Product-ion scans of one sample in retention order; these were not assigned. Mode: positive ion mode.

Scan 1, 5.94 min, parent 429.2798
105.0676 27
150.0934 53
161.0830 23
177.1327 26
193.1318 48
195.1401 22
207.1608 23
208.1649 42
218.9013 19
219.1122 35
240.8817 20
258.9995 20
382.4438 20
383.2685 100

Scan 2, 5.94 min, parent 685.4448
125.0948 71
137.1382 100
234.8136 86
264.8974 66
302.2847 66
309.8192 63
320.9882 75
326.1219 76
328.8881 90
371.1609 80
395.0219 68
405.0171 64
435.8349 63
682.3798 78

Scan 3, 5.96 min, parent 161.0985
103.0533 40
105.0686 36
107.0680 32
115.9436 35
121.0650 34
127.0545 38
128.0660 36
131.0499 100
144.0617 33
144.9062 34
146.0698 69
155.0593 37
159.0698 32
159.0874 34

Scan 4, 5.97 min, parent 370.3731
50.9917 9
69.8977 9
78.0742 10
100.1128 47
101.9171 11
120.0143 9
142.1603 100
143.1656 10
202.1789 26
203.1837 10
293.1057 9
324.3198 9
341.3330 11
368.3173 9

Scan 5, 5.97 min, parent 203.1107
103.0601 28
105.0709 46
115.0581 50
121.0670 71
122.0746 23
128.0647 29
130.1238 24
131.0531 48
133.1044 22
145.0647 100
145.0955 24
146.0721 72
147.0729 27
161.0955 75

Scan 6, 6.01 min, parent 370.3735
140.1354 35
142.1626 100
158.9344 37
171.1959 26
174.1328 26
185.1024 30
186.1219 37
202.1771 62
248.9109 34
255.2337 27
258.1354 27
267.2608 29
325.3306 31
327.2010 28

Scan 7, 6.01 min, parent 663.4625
327.0770 29
328.0839 35
383.1395 29
384.1425 20
439.1978 55
440.2030 38
495.2629 100
496.2677 53
497.2795 19
551.3337 74
552.3352 19
607.3784 37
609.3998 21
625.3527 19

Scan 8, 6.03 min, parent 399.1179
166.0171 30
180.0333 70
186.9783 26
196.9981 32
212.9864 34
214.9725 43
228.9838 38
230.0477 45
253.0280 100
270.9909 32
285.0400 67
331.0453 55
333.0527 69
334.0516 34

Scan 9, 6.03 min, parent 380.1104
48.0012 8
62.0088 7
123.1193 7
176.0592 10
212.1433 9
216.0848 100
217.0878 24
217.1263 9
241.1382 9
278.2056 7
301.8592 7
305.1080 7
323.3066 7
332.3913 10

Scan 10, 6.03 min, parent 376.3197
102.0911 33
102.1046 23
111.1489 23
123.1198 35
135.1203 22
155.0988 18
160.9405 19
169.1034 20
215.8583 24
216.0834 100
238.1589 21
277.0946 22
302.1899 29
311.2942 19

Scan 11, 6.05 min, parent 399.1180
162.0269 49
179.0246 47
180.0324 74
186.9741 46
214.9634 41
214.9889 48
228.9807 53
230.9831 59
253.0274 100
254.0365 44
255.0277 43
270.9924 57
331.0552 44
333.0461 70

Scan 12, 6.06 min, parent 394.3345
116.9747 37
127.0547 34
147.1141 35
148.1142 48
191.1324 37
250.1780 38
272.1835 46
276.1744 42
292.2616 59
305.0490 45
334.2482 48
343.1708 41
349.2886 42
394.3320 100

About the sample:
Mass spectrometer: maXis
Preparation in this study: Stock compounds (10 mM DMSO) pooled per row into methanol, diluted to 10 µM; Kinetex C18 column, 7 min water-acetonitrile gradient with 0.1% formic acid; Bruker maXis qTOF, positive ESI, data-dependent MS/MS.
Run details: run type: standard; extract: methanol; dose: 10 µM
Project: NIH Pharmacologically Active Library
